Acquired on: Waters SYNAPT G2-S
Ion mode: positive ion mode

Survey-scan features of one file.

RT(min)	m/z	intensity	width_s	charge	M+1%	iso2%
0.91	153.991	1.4e2	12	-	-	-
0.92	140.959	4.0e2	10	-	-	-
0.92	138.964	3.6e2	10	-	-	-
0.92	163.107	2.6e2	13	-	-	-
0.92	121.964	1.9e2	11	-	-	-
0.92	55.927	1.5e2	20	-	-	-
0.92	98.978	1.3e2	7	-	-	-
0.94	170.091	2.7e2	9	-	-	-
0.94	178.903	2.3e2	13	-	-	-
0.94	201.885	2.1e2	6	-	-	-
0.95	157.997	3.0e2	13	-	-	-
0.95	131.998	2.1e2	11	-	-	-
0.97	156.035	6.7e2	4	-	-	-
0.97	177.122	3.2e2	10	-	-	-
0.97	138.958	3.2e2	6	-	-	-
0.97	213.883	2.3e2	15	-	-	-
0.97	373.815	2.0e2	11	-	-	-
0.97	70.935	1.6e2	14	-	-	-
0.97	182.025	1.6e2	7	-	-	-
0.98	138.966	2.9e2	13	-	-	-
0.98	114.956	2.9e2	10	-	-	-
0.98	194.109	2.2e2	13	-	-	-
0.98	105.026	1.9e2	18	-	-	-
1.00	116.022	2.9e2	11	-	-	-
1.00	232.940	2.3e2	18	-	-	-
1.00	207.979	1.7e2	12	-	-	-
1.02	114.959	4.2e2	24	-	-	-
1.02	92.959	3.6e2	5	-	-	-
1.02	301.075	2.7e2	21	-	-	-
1.02	109.962	2.6e2	13	-	-	-
1.02	186.917	2.0e2	13	-	-	-
1.02	144.975	1.2e2	11	-	-	-
1.03	142.957	5.8e2	14	-	-	-
1.03	95.966	5.5e2	15	-	-	-
1.03	202.890	3.9e2	5	-	-	-
1.03	140.955	3.9e2	14	-	-	-
1.03	258.886	3.5e2	3	-	-	-
1.03	193.929	3.1e2	10	-	-	-
1.03	154.976	1.5e2	6	-	-	-
1.05	198.936	5.9e2	9	-	-	-
1.05	161.006	5.3e2	9	-	-	-
1.05	125.979	5.0e2	9	-	-	-
1.05	99.962	3.8e2	15	-	-	-
1.05	280.869	3.3e2	12	-	-	-
1.05	96.964	2.7e2	6	-	-	-
1.05	149.947	2.1e2	10	-	-	-
1.05	99.928	1.7e2	11	-	-	-
1.05	97.983	1.7e2	9	-	-	-
1.05	158.968	1.6e2	19	-	-	-
1.05	155.968	1.2e2	25	-	-	-
1.10	200.140	5.6e2	13	-	-	-
1.10	138.983	2.3e2	22	-	-	-
1.10	172.128	2.2e2	11	-	-	-
1.10	179.910	2.0e2	18	-	-	-
1.10	240.884	1.7e2	9	-	-	-
1.13	143.953	2.6e2	18	-	-	-
1.13	124.948	2.1e2	4	-	-	-
1.15	192.936	5.3e2	10	-	-	-
1.15	229.137	5.1e2	23	-	-	-
1.15	115.957	2.4e2	10	-	-	-
1.15	199.176	2.0e2	48	-	-	-
1.17	173.073	2.6e2	14	-	-	-
1.17	179.101	2.1e2	21	-	-	-
1.19	98.963	4.1e2	6	-	-	-
1.19	190.928	3.0e2	15	-	-	-
1.22	268.908	6.5e2	10	-	-	-
1.22	168.949	2.4e2	6	-	-	-
1.22	234.885	1.7e2	20	-	-	-
1.25	184.987	6.6e2	7	-	-	-
1.25	173.925	1.6e2	25	-	-	-
1.34	132.923	3.0e2	12	-	-	-
1.34	92.893	1.9e2	7	-	-	-
1.36	127.974	3.1e2	13	-	-	-
1.36	204.884	1.0e2	6	-	-	-
1.39	141.929	3.5e2	28	-	-	-
1.39	220.857	3.4e2	4	-	-	-
1.39	103.949	1.5e2	46	-	-	-
1.41	122.053	2.7e2	7	-	-	-
1.41	96.965	2.0e2	7	-	-	-
1.41	157.997	1.3e2	11	-	-	-
1.44	135.919	3.7e2	11	-	-	-
1.44	140.959	3.0e2	16	-	-	-
1.44	236.934	2.1e2	8	-	-	-
1.44	254.894	1.4e2	20	-	-	-
1.46	161.089	3.3e2	10	-	-	-
1.46	183.108	3.3e2	31	-	-	-
1.46	176.977	2.0e2	11	-	-	-
1.48	192.944	4.2e2	35	-	-	-
1.48	141.977	3.6e2	61	-	-	-
1.48	197.125	3.6e2	8	-	-	-
1.48	190.929	2.6e2	20	-	-	-
1.48	184.090	2.5e2	10	-	-	-
1.48	173.076	1.4e2	11	-	-	-
1.48	163.068	1.0e2	18	-	-	-
1.52	172.128	2.7e2	30	-	-	-
1.52	114.963	2.5e2	13	-	-	-
1.52	173.924	2.5e2	8	-	-	-
1.52	258.881	1.3e2	12	-	-	-
1.55	152.974	3.5e2	12	-	-	-
1.55	219.932	2.8e2	20	-	-	-
